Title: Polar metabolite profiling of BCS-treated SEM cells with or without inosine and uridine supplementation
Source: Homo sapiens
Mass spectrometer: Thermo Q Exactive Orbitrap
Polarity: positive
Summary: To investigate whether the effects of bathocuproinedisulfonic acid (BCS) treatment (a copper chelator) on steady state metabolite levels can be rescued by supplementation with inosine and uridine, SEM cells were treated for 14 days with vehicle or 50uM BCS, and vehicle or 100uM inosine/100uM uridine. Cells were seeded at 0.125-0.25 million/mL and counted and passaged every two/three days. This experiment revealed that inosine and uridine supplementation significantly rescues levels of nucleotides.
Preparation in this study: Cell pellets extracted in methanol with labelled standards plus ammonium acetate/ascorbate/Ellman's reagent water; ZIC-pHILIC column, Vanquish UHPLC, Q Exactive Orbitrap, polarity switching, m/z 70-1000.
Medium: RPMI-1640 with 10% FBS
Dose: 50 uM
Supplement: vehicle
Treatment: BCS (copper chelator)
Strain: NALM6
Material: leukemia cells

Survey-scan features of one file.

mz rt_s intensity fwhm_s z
153.091 424 9.6e4 7 -
157.170 424 8.6e4 6 -
209.003 425 1.7e5 31 -
192.120 425 1.3e5 13 -
266.104 425 1.2e5 14 -
518.152 425 1.1e5 8 -
357.081 426 1.9e5 28 -
230.006 426 1.5e5 21 -
321.092 426 1.4e5 15 -
117.068 426 1.2e5 7 -
196.060 426 1.0e5 12 -
329.005 427 2.2e5 83 -
123.080 427 1.2e5 19 -
400.305 427 1.2e5 13 -
295.085 427 9.7e4 7 -
180.087 429 4.0e5 31 -
146.081 429 2.8e5 22 -
401.214 429 2.3e5 27 -
291.082 429 1.8e5 19 -
316.063 429 1.8e5 65 -
264.107 429 1.6e5 28 -
312.092 429 8.9e4 10 -
202.035 430 9.2e5 16 -
252.144 430 7.9e5 22 -
354.083 430 6.8e5 5 -
444.379 430 5.2e5 91 -
348.140 430 2.3e5 23 -
359.038 430 2.3e5 23 -
319.076 430 2.2e5 19 -
377.085 430 1.7e5 14 -
142.086 430 9.9e4 8 -
140.034 430 8.2e4 5 -
236.014 431 1.8e5 28 -
772.583 431 1.1e5 5 -
230.113 431 1.1e5 14 -
796.619 431 1.1e5 8 -
364.135 431 9.9e4 20 -
397.073 432 3.7e5 19 -
349.090 432 2.6e5 21 -
563.110 432 2.3e5 22 -
205.118 432 2.1e5 21 -
304.066 432 1.2e5 16 -
195.061 432 1.1e5 16 -
144.982 433 8.3e5 20 -
191.066 433 4.8e5 37 -
146.980 433 3.1e5 24 -
303.068 433 1.6e5 22 -
301.032 433 1.1e5 10 -
127.050 433 1.1e5 13 -
100.039 433 1.0e5 15 -
191.102 434 3.0e5 16 -
273.058 434 2.2e5 16 -
187.108 434 1.6e5 16 -
371.315 434 1.2e5 17 -
184.060 434 1.1e5 21 -
174.088 435 2.6e5 23 -
234.077 435 2.5e5 38 -
124.039 435 1.3e5 21 -
164.067 435 1.2e5 10 -
263.087 435 1.0e5 9 -
118.050 435 9.8e4 5 -
178.071 437 2.5e5 32 -
314.084 437 2.1e5 16 -
405.100 437 1.8e5 23 -
208.082 437 1.6e5 34 -
258.080 437 1.3e5 14 -
248.017 437 9.9e4 7 -
220.081 438 4.5e5 80 -
212.066 438 2.2e5 15 -
123.040 438 1.9e5 25 -
233.046 438 1.5e5 22 -
229.118 438 1.5e5 45 -
317.047 438 1.2e5 15 -
256.043 438 1.2e5 5 -
665.464 438 9.8e4 12 -
209.044 438 9.2e4 14 -
291.068 439 5.2e5 32 -
375.198 439 1.9e5 20 -
218.066 439 1.6e5 46 -
345.042 439 1.3e5 16 -
216.050 439 1.1e5 6 -
433.095 440 1.5e5 24 -
125.000 441 8.6e5 6 -
366.132 441 4.0e5 12 -
98.984 441 2.9e5 7 -
116.075 441 1.7e5 9 -
150.112 441 1.1e5 38 -
152.047 442 1.5e5 79 -
189.985 444 1.5e5 10 -
526.430 444 1.3e5 7 -
234.061 444 1.3e5 19 -
174.128 444 1.2e5 28 -
425.286 444 1.2e5 8 -
368.316 444 1.1e5 9 -
208.170 445 2.1e5 66 -
172.141 445 1.6e5 28 -
149.060 445 1.3e5 51 -
71.939 445 1.2e5 8 -
157.170 445 1.1e5 9 -
681.481 445 1.1e5 8 -
189.123 445 1.1e5 15 -
152.034 445 1.1e5 20 -
402.132 446 5.7e5 16 -
290.134 446 4.3e5 16 -
90.091 446 2.9e5 24 -
172.133 446 2.2e5 81 -
138.091 446 1.5e5 28 -
129.139 446 1.4e5 27 -
125.090 446 1.4e5 31 -
570.457 446 1.4e5 12 -
396.199 446 9.4e4 12 -
258.082 447 5.8e5 7 -
576.410 447 2.9e5 51 -
200.176 447 1.8e5 20 -
132.105 448 3.2e5 10 -
294.109 448 2.8e5 9 -
499.215 448 2.7e5 9 -
119.085 448 2.3e5 6 -
262.103 450 5.2e5 16 -
283.109 450 3.7e5 22 -
296.065 450 3.5e5 9 -
123.091 450 2.6e5 6 -
292.102 452 8.3e5 18 1
84.044 452 5.5e5 5 -
258.136 452 5.4e5 11 -
532.384 452 3.8e5 51 -
214.071 452 3.7e5 33 -
332.146 452 2.5e5 23 -
175.072 452 2.0e5 14 -
132.025 453 7.8e5 18 -
363.085 453 3.4e5 17 -
159.113 453 1.7e5 139 -
98.984 454 8.5e5 11 -
71.073 454 8.0e5 13 -
446.159 454 7.8e5 17 -
270.148 454 3.7e5 23 -
688.111 454 3.6e5 14 -
405.208 454 3.2e5 15 -
71.072 454 2.6e5 22 -
676.061 454 2.4e5 15 -
178.159 454 2.4e5 80 -
389.179 455 8.2e5 14 -
257.077 455 7.6e5 9 -
166.071 455 6.5e5 9 -
202.035 455 5.9e5 14 -
201.087 455 5.3e5 7 -
430.127 455 4.9e5 7 -
173.092 455 4.3e5 10 -
337.087 455 4.0e5 7 -
515.213 455 3.3e5 16 -
248.076 455 3.3e5 15 -
260.076 455 2.7e5 17 -
143.034 455 2.3e5 21 -
79.228 455 2.1e5 11 -
156.077 456 6.9e5 21 -
215.066 456 5.4e5 15 -
554.056 456 4.9e5 13 -
203.055 456 4.6e5 17 -
441.131 456 3.2e5 21 -
609.055 456 3.1e5 7 -
281.139 456 2.9e5 28 -
189.087 456 2.5e5 6 -
162.076 456 2.5e5 29 -
759.570 456 1.8e5 28 -
79.450 456 1.7e5 9 -
133.062 457 8.6e5 17 -
450.047 457 8.2e5 10 -
261.117 457 8.1e5 18 -
214.091 457 7.5e5 22 -
263.145 457 6.3e5 8 -
658.066 457 5.8e5 11 -
166.062 457 4.6e5 20 -
142.050 457 4.1e5 20 -
124.073 457 3.5e5 16 -
656.067 457 3.1e5 13 -
227.055 457 3.1e5 9 -
445.162 457 3.1e5 14 -
257.112 457 2.8e5 17 -
135.095 457 2.7e5 9 -
213.016 457 2.6e5 9 -
152.057 457 2.6e5 17 -
79.006 457 2.2e5 10 -
74.024 457 1.3e5 10 -
503.051 458 8.0e5 14 -
361.086 458 7.8e5 20 -
342.103 458 6.5e5 10 -
458.122 458 5.8e5 7 -
71.073 458 5.7e5 8 -
87.079 458 5.6e5 17 -
495.062 458 5.4e5 14 -
70.065 458 5.3e5 9 -
276.195 458 5.0e5 26 -
721.053 458 5.0e5 13 -
660.062 458 4.9e5 10 -
312.092 458 4.5e5 13 -
227.183 458 4.1e5 21 -
375.091 458 4.0e5 14 -
304.113 458 3.9e5 14 -
394.134 458 3.8e5 23 -
358.071 458 3.4e5 15 -
